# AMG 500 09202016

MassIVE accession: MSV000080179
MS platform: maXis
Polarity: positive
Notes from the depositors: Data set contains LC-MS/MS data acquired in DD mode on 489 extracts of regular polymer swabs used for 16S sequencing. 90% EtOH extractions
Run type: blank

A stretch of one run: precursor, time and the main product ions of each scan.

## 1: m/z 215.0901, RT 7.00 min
mz         I
90.9036    5
92.8954    5
113.9615   5
131.9733   6
133.9283   4
149.9418   14
152.9439   5
158.9778   6
164.9867   5
167.9547   12
175.1125   5
205.0029   5
208.8897   7
215.0886   100

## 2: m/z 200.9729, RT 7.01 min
mz         I
114.9504   25
114.9674   18
132.9593   34
133.9755   18
134.9753   19
155.9795   19
158.9682   17
174.9991   16
175.0337   17
177.9596   40
177.9829   17
178.9380   18
188.9717   16
200.9759   100

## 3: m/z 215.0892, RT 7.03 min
mz         I
90.9051    14
92.8997    11
131.9298   11
131.9752   9
134.9760   17
148.9737   10
149.9412   23
151.9441   11
153.9588   9
157.9863   10
167.9552   13
179.1436   10
197.0572   12
215.0910   100

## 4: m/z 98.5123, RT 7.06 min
mz         I
77.9998    6
86.0075    10
87.0035    66
95.0103    7
96.0094    100
97.0094    8

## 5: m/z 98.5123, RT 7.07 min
mz         I
87.0036    53
87.0491    6
88.0029    6
90.9466    5
95.0111    15
96.0087    100
96.0425    6
97.0098    6

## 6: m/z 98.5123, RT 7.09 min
mz         I
86.0076    11
87.0041    39
96.0100    100
97.0081    14

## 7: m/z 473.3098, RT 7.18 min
mz         I
101.0934   1
174.1015   1
217.1948   2
218.9926   2
230.8771   1
245.2245   2
246.9930   2
265.0014   2
359.1258   2
453.2886   1
470.3875   13
471.2805   2
471.4041   3
473.3100   100

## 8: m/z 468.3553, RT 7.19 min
mz         I
81.0696    6
101.0951   21
159.0106   6
289.2226   100
290.2231   22
363.2725   7
465.2367   8

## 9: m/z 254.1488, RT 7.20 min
mz         I
138.9862   26
156.9957   48
159.0100   11
172.9897   18
173.0102   13
175.0053   66
191.0014   12
193.0173   10
198.0185   10
217.0011   9
218.9968   69
237.0070   95
242.0109   100
243.0138   16

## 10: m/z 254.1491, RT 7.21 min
mz         I
90.9474    16
130.9994   13
134.9761   12
138.9831   20
156.9949   72
172.9892   28
173.0107   15
175.0062   100
191.0002   19
198.0216   42
217.0073   19
218.9952   50
237.0066   90
242.0113   78

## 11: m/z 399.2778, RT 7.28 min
mz         I
138.9841   24
154.9794   12
156.9942   56
172.9910   14
175.0047   59
218.9974   25
237.0065   34
241.0534   55
267.0397   22
285.0413   64
286.0455   12
347.0428   100
348.0428   16
349.0400   14

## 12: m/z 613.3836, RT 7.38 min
mz         I
105.0336   93
149.0237   68
166.9796   53
194.9754   63
212.9848   63
238.9653   62
299.0010   32
342.9896   100
386.9791   31
463.2144   45
499.1030   65
569.2400   35
575.3404   31
611.2325   43

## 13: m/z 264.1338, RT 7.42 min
mz         I
131.9773   15
148.9694   22
164.9850   18
166.9818   100
184.9905   87
194.9747   37
203.0016   24
212.9850   93
214.9862   16
215.9919   16
217.9945   24
235.9991   20
237.9985   18
245.1002   15

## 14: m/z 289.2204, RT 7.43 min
mz         I
83.0834    27
101.0959   100
113.0276   29
122.9991   30
134.0172   19
141.0039   21
189.1022   27
191.1096   20
218.9730   23
227.2097   21
235.1574   23
236.8837   26
259.0581   19
273.1534   21

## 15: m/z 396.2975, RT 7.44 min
mz         I
83.0858    5
95.0148    4
101.0964   30
102.0991   5
149.0456   5
167.0577   6
289.2224   100
290.2209   19
338.3467   6
356.0765   4
394.3018   74
394.3524   4

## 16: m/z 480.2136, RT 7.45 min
mz         I
101.0954   2
239.0785   1
369.1754   2
477.3971   1
478.4029   2
478.4296   1
480.2126   100

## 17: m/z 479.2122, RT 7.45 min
mz         I
101.0973   3
102.1003   1
195.0520   1
221.0651   1
227.0417   1
239.0875   1
241.0686   1
369.1792   1
370.1848   2
476.3721   1
477.3072   1
477.3602   1
477.4011   1
479.2119   100

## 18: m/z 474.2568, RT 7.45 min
mz         I
83.0858    17
101.0973   54
169.0375   22
177.0414   8
195.0512   17
221.0676   20
225.0447   45
227.0230   9
239.0774   46
311.1170   8
323.1532   10
367.1815   100
368.1823   25
369.1815   7

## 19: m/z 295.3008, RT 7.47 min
mz         I
79.0530    6
83.0847    6
84.0820    7
109.1035   5
125.1327   7
132.0911   6
137.1320   5
147.0113   6
168.1535   6
209.1658   6
211.8927   6
222.9624   6
253.0301   8
295.3009   100

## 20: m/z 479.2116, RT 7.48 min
mz         I
101.0949   2
223.0689   1
224.0735   1
227.0366   1
239.0741   1
240.0772   1
241.0784   1
325.1518   1
367.1771   1
369.1820   2
370.1789   1
476.3849   1
477.4086   1
479.2123   100

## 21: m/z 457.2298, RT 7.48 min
mz         I
83.0868    24
101.0957   100
102.1047   10
151.0224   20
169.0341   42
195.0520   23
209.0161   15
221.0679   36
225.0444   57
226.0396   8
227.0270   10
239.0767   40
240.0794   10
367.1808   44

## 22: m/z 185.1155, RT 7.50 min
mz         I
102.8928   4
110.0939   7
116.9727   10
117.9839   11
139.9886   3
143.9216   4
156.9743   5
160.9696   7
161.9701   9
179.9804   10
185.1171   100

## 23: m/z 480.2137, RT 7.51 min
mz         I
101.0965   4
369.1814   1
370.1726   2
477.3990   2
477.4445   1
478.4067   2
480.2122   100

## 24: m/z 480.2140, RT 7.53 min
mz         I
133.0865   2
241.0794   1
369.1783   2
371.1811   2
477.2717   2
477.4101   2
478.4029   1
478.4367   2
480.2127   100

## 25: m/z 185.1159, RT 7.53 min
mz         I
85.9354    12
114.9635   14
117.9837   11
122.9595   10
135.9904   10
144.9060   8
161.9725   21
185.1166   100

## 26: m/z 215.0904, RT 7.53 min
mz         I
74.9356    10
108.9142   12
129.0445   9
131.9273   9
148.0836   14
167.9534   19
191.0219   12
215.0913   100

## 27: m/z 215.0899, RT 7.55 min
mz         I
103.0361   6
144.0124   5
149.9372   6
150.1415   4
150.9475   5
160.0057   5
167.9533   16
184.1651   6
198.1854   6
215.0874   100

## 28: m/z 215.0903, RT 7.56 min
mz         I
119.0845   7
131.9729   8
149.9341   7
164.9875   5
171.0689   9
172.1233   10
215.0884   100

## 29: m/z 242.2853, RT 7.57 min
mz         I
85.1062    11
96.0909    6
97.1046    8
100.0266   7
111.1188   5
161.0105   5
183.1003   8
187.0559   6
194.9686   7
195.1331   4
198.0850   6
217.0155   6
237.0043   5
242.2871   100

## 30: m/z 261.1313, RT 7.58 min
mz         I
83.0858    5
93.0695    6
111.9683   5
186.0251   8
211.9092   7
218.1959   6
226.0509   5
235.0614   5
237.9671   8
244.1019   6
245.0687   5
259.1086   6
259.1488   7
261.1319   100

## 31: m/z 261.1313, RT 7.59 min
mz         I
119.0497   8
132.9937   7
176.0897   10
189.0898   8
197.1349   5
208.8909   7
253.0230   7
259.1141   13
259.1471   7
261.1322   100

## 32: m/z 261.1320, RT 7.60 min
mz         I
121.1004   7
150.9693   7
187.8866   8
190.1133   7
196.1666   5
225.1204   9
228.9204   11
231.1455   5
259.0852   7
259.1117   5
261.1323   100

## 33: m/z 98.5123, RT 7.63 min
mz         I
86.0052    7
87.0049    53
92.9460    10
96.0079    100
97.0090    15

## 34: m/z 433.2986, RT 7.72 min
mz         I
167.0715   24
179.0026   14
182.9971   10
194.9953   15
197.0105   38
198.9902   21
213.0080   34
214.0075   12
214.9884   27
229.0020   40
247.0117   18
281.1058   20
431.3580   27
433.2986   100

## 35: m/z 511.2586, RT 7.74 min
mz         I
77.0416    20
91.0564    61
105.0728   36
119.0888   19
147.1192   100
161.1348   95
165.1296   43
179.1499   23
231.2136   22
270.9926   36
495.2299   59
496.2332   24
509.2610   26
509.3080   24

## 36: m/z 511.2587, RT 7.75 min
mz         I
91.0579    91
93.0365    19
105.0715   28
147.1196   62
161.1371   100
165.1317   68
231.2173   22
254.9609   31
268.9785   33
270.9934   69
411.1365   20
495.2205   32
509.2581   32
509.3097   19

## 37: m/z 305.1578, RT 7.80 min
mz         I
121.9677   14
124.0939   12
162.1313   12
163.9174   8
218.1877   9
250.0271   9
255.8734   11
261.1140   8
270.1340   10
270.9231   15
286.2671   11
303.1464   54
303.2515   18
305.1609   100

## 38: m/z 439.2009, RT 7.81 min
mz         I
91.0573    23
149.0457   25
161.1351   15
167.0565   100
168.0561   12
215.0028   19
216.0041   19
231.0010   15
283.0318   14
299.0645   61
300.0580   12
436.2979   54
437.2455   20
437.2961   28

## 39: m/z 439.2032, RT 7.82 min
mz         I
91.0574    12
149.0459   37
167.0566   100
168.0580   13
199.0095   18
200.9868   10
215.0051   14
230.9997   11
266.9991   15
283.0330   31
285.0455   16
299.0618   37
436.2999   22
437.2974   23

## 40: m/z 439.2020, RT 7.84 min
mz         I
149.0443   35
167.0561   100
199.0079   18
200.0102   14
215.0068   31
216.0050   18
216.9870   18
249.0110   14
250.0094   14
283.0321   22
299.0633   45
436.2999   49
437.2427   14
437.2997   36

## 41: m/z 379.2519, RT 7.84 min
mz         I
109.0974   9
169.0386   9
193.0506   8
209.0484   100
210.0522   17
211.0502   20
211.0632   18
227.0227   14
293.1419   52
295.1603   11
377.1750   21
377.2315   15
377.3552   13
379.2513   68

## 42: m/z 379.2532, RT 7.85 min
mz         I
169.0371   10
193.0554   13
209.0486   100
210.0511   24
211.0263   6
211.0634   28
293.1440   38
294.1438   20
296.1504   6
377.1871   8
377.2267   6
377.3609   9
377.3881   11
379.2502   59

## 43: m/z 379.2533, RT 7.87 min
mz         I
91.0543    4
193.0543   10
209.0490   100
210.0502   11
211.0621   21
212.0632   6
247.0213   6
293.1413   44
294.1428   8
295.1582   9
361.2466   4
377.1790   8
377.3793   6
379.2528   53

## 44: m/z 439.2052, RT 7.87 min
mz         I
149.0446   38
161.1368   21
167.0567   100
215.0051   23
250.0101   20
254.9643   28
256.9787   23
270.9947   19
274.9897   20
283.0294   29
285.0472   22
299.0621   49
436.3009   45
437.2953   25

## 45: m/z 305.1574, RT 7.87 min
mz         I
81.0677    10
111.0620   10
113.0598   20
117.9421   13
121.9666   14
146.0084   14
172.1077   9
201.1250   11
212.2435   17
286.2577   26
289.1181   10
302.1181   18
303.1402   90
305.1573   100

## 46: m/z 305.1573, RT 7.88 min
mz         I
81.0705    7
123.0965   12
124.1012   7
148.1130   8
226.8920   7
227.0329   9
230.8916   7
259.2230   7
289.0611   8
291.0965   9
303.1418   50
303.1812   9
303.2367   8
305.1579   100

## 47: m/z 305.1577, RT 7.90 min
mz         I
107.0659   7
136.9833   7
166.9815   8
171.0009   8
185.9874   7
194.9463   6
246.1684   7
287.2112   7
289.1352   6
291.0804   7
303.1373   9
303.2354   6
303.2816   7
305.1589   100

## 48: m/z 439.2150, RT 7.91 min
mz         I
149.0459   24
167.0563   100
229.0026   28
238.9678   22
254.9632   92
256.9784   75
268.9795   45
269.0131   26
270.9952   82
274.9898   69
275.9904   23
283.0321   27
289.0066   27
299.0620   43

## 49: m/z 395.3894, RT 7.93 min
mz         I
89.0593    4
99.0809    10
99.1184    9
125.0962   6
143.1080   6
149.0236   7
150.0005   4
167.1426   9
377.1692   11
393.2125   31
393.2988   100
395.3860   20

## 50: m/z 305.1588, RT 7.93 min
mz         I
106.0682   20
118.0452   19
139.0450   20
194.9764   37
204.1754   21
212.9900   21
222.1918   37
228.0625   27
236.9018   23
259.1379   23
289.1100   24
300.0106   23
303.1416   100
303.3036   20

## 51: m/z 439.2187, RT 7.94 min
mz         I
149.0448   41
167.0569   73
168.0565   25
229.0029   43
254.9641   100
255.9639   23
256.9777   86
268.9798   55
269.0142   31
269.9761   26
270.9957   93
274.9887   84
275.9893   23
289.0043   35

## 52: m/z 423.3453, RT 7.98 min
mz         I
111.0821   4
112.0732   3
133.0795   4
149.0223   4
151.0288   4
227.2021   4
256.9778   6
270.9949   3
321.1484   3
354.3734   3
421.2346   25
421.3435   9
421.3895   3
423.3477   100

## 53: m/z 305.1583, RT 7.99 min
mz         I
86.1015    8
91.0571    6
123.1211   8
137.9627   7
139.0749   5
149.1278   8
166.1629   8
212.2430   9
215.1915   7
240.2716   5
247.2065   6
289.1265   5
303.1413   22
305.1567   100

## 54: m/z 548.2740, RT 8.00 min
mz         I
89.0611    11
101.0967   52
149.0499   6
175.1167   11
219.1425   100
220.1446   25
299.0640   8
381.1606   13
409.2397   6
545.3410   6
545.3629   7
545.3981   9
546.3318   6
546.4567   7

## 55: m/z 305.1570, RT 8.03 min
mz         I
91.0530    13
109.0735   4
140.9880   5
165.0371   5
169.9685   5
171.0177   7
194.0717   6
201.0357   6
259.1032   7
261.1899   7
286.1556   5
303.1420   26
303.1840   7
305.1563   100

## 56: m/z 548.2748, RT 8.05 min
mz         I
83.0833    7
89.0593    5
101.0951   20
133.0836   4
139.1096   4
163.0779   17
167.0556   5
219.1412   100
220.1448   13
299.0616   6
381.1555   10

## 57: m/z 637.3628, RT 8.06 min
mz         I
284.9568   23
300.9508   100
302.9673   67
303.9687   41
314.9688   47
316.9477   53
316.9813   53
317.9813   33
330.9641   30
334.9597   30
555.2490   54
569.2608   49
570.2623   31
637.3638   63

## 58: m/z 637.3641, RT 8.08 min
mz         I
284.9566   44
300.9518   100
301.9574   37
302.9657   93
303.9672   30
314.9688   49
316.9435   50
316.9813   43
317.9449   26
334.9569   46
387.0598   25
485.1696   27
555.2527   49
569.2612   51

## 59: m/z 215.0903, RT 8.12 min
mz         I
91.0550    10
96.0808    9
130.0482   12
131.9297   9
134.9577   8
168.9761   9
169.9281   13
194.1795   13
208.9641   14
215.0901   100

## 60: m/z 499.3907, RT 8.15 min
mz         I
107.0880   7
165.0567   11
167.0684   18
191.0737   5
239.2042   5
339.2280   11
413.3501   4
431.3522   100
431.9098   5
432.3583   12
478.4080   4
497.2388   10
497.4322   5
499.3845   6

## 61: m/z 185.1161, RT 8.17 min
mz         I
85.0659    14
86.0612    15
135.9938   30
160.9450   7
185.1180   100

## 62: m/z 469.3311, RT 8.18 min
mz         I
83.0871    7
139.0884   4
199.0717   6
247.1258   4
299.1630   8
324.1994   4
346.3204   4
387.7202   4
399.2466   4
425.3822   4
467.2267   5
467.2979   13
467.4363   4
469.3314   100

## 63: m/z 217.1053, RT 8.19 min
mz         I
149.1403   6
156.1755   6
160.9764   5
193.0285   9
214.0035   4
215.0913   13
217.1051   100

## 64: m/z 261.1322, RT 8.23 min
mz         I
98.0611    10
107.0678   5
108.9433   6
108.9751   7
121.0627   6
169.0307   9
177.1646   6
224.1389   9
250.0502   6
259.1153   14
261.1332   100

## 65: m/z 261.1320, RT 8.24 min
mz         I
79.0526    6
129.0679   6
174.0889   18
237.0902   7
245.0907   6
259.1149   7
261.1328   100

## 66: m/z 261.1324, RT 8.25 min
mz         I
93.0659    6
107.0724   4
110.9785   5
259.1189   7
261.1321   100

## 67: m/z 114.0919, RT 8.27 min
mz         I
90.9533    21
108.9611   16
114.0917   100

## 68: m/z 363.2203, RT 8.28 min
mz         I
195.9971   16
197.0134   27
209.0467   18
211.0266   61
212.0286   13
213.0053   52
227.0232   100
228.0231   30
229.0025   78
245.0345   14
247.0134   42
281.1058   18
361.3627   70
363.2252   95

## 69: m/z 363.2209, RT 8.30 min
mz         I
179.0071   25
197.0110   56
209.0134   29
211.0278   76
213.0071   73
227.0228   100
228.0231   21
229.0007   37
229.0195   21
231.0177   23
247.0175   39
281.1044   18
361.3641   34
363.2217   77

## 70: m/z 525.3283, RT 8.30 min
mz         I
179.0009   13
194.9956   11
197.0134   25
210.9896   11
211.0305   44
213.0074   38
227.0216   44
229.0046   35
230.0039   11
247.0126   12
255.0025   27
363.2202   100
364.2245   19
433.3054   15

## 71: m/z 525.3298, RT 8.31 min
mz         I
179.0021   14
194.9972   12
197.0142   24
211.0285   60
213.0075   34
227.0228   49
229.0035   31
247.0130   15
254.9982   22
363.2219   100
364.2249   18
433.3019   24
434.3016   11
509.2939   22

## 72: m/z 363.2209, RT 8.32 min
mz         I
138.0546   18
169.0365   16
194.9950   22
197.0121   56
211.0276   88
212.0271   16
213.0062   47
227.0232   65
229.0021   22
231.0165   19
247.0132   22
281.0997   21
361.3720   29
363.2216   100

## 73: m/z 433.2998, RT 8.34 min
mz         I
98.9836    43
167.0711   24
197.0119   39
198.9917   28
199.0125   18
213.0064   37
214.9878   38
229.0022   27
231.0149   16
232.9998   15
247.0151   22
281.1100   27
431.3545   18
433.2983   100

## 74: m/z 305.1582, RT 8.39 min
mz         I
89.0609    12
117.0590   16
128.1449   21
188.7741   17
199.1242   10
226.1459   9
264.2726   8
283.8698   11
289.1211   11
303.1465   82
305.1577   100

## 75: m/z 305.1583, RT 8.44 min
mz         I
81.0683    11
91.0547    9
97.0700    13
105.9606   9
198.8828   7
199.1664   7
256.9763   9
258.9122   8
268.1564   7
287.2010   8
303.0833   9
303.1414   75
303.2270   8
305.1570   100

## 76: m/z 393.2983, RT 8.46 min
mz         I
134.0992   20
149.0242   100
150.0281   8
167.0354   15
224.2075   10
238.2171   8
305.2987   8
323.2658   6
377.1838   9
391.2009   9
391.2361   9
391.3632   12
391.4125   14
393.2982   57

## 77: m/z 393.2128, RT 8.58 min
mz         I
95.0867    6
101.1279   8
113.1389   6
133.0818   6
133.1058   6
149.0248   100
167.0338   18
227.2055   9
335.1793   7
360.2012   7
391.1992   12
391.3308   10
391.3908   21
393.2117   71

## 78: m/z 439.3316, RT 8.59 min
mz         I
195.1260   11
221.1078   55
222.1100   22
254.0893   12
327.2072   64
328.2090   13
333.2327   17
334.2350   12
382.3688   11
421.1934   21
437.1876   15
437.2379   100
437.3814   20
439.3314   47

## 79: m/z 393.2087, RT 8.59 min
mz         I
85.0633    6
97.0498    5
121.0255   5
149.0238   100
150.0265   14
159.1158   6
167.0341   20
169.0960   5
227.2113   6
281.1825   6
391.1822   14
391.2312   8
391.4018   24
393.2123   77

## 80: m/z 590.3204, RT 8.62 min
mz         I
177.1131   5
261.1897   100
262.1849   17
263.1893   4
327.1982   5
425.1806   15

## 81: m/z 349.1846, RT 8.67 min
mz         I
77.0034    7
139.0592   8
159.0816   7
191.1586   6
249.0730   6
291.1999   6
303.1252   6
317.2803   8
333.1508   15
347.1414   16
347.1675   38
347.2538   6
347.3475   39
349.1830   100

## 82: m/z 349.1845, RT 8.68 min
mz         I
89.0619    11
107.0822   7
141.1224   9
204.9236   11
221.1245   6
227.1950   7
229.0082   8
263.1643   7
289.2979   8
301.7704   8
304.2091   7
333.1548   11
347.1697   52
349.1833   100

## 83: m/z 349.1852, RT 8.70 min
mz         I
97.0974    6
107.0822   6
136.1144   9
148.1112   7
223.1126   5
261.8877   5
307.2666   5
313.2428   6
333.1483   9
347.1331   10
347.1688   27
347.2139   7
347.3567   7
349.1840   100

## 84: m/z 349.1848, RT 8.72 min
mz         I
141.1283   10
141.1691   9
151.0912   9
157.9526   9
183.1740   8
223.8621   12
280.1048   8
323.7604   17
333.1527   30
347.1097   9
347.1661   32
347.3095   16
347.3613   17
349.1865   100

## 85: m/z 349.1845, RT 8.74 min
mz         I
122.1054   8
126.1261   10
146.9872   10
153.1340   11
176.1334   9
265.1872   10
275.1661   8
280.3063   10
333.1536   20
347.1644   51
347.2090   10
347.3203   14
347.3610   16
349.1888   100

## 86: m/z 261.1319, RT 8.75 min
mz         I
85.1027    5
249.9161   4
259.1143   14
261.1293   100

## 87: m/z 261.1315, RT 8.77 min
mz         I
90.0641    5
107.0726   3
217.1897   3
237.9326   5
259.1203   24
259.1506   3
261.1331   100

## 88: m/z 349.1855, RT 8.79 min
mz         I
79.0532    10
123.9647   8
133.0629   11
169.1082   9
206.0153   8
228.0186   8
236.2379   8
268.0412   10
285.0628   9
303.1616   9
333.0780   11
347.1724   51
347.3492   32
349.1845   100

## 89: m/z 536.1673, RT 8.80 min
mz         I
91.0585    20
149.0460   21
167.0574   44
195.1235   48
225.0453   17
282.2780   14
283.0308   24
299.0621   100
300.0662   25
344.9840   21
381.1528   21
415.0389   22
503.1113   15
533.3666   16

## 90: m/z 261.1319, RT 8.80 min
mz         I
121.0982   3
135.9620   6
208.8448   10
259.0985   6
261.1322   100

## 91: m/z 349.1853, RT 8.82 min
mz         I
123.1161   6
131.0067   4
134.0947   6
163.0777   4
227.0910   6
233.1091   4
251.0370   4
262.1552   5
273.1476   5
294.2233   4
347.0346   4
347.1637   27
347.3417   13
349.1817   100
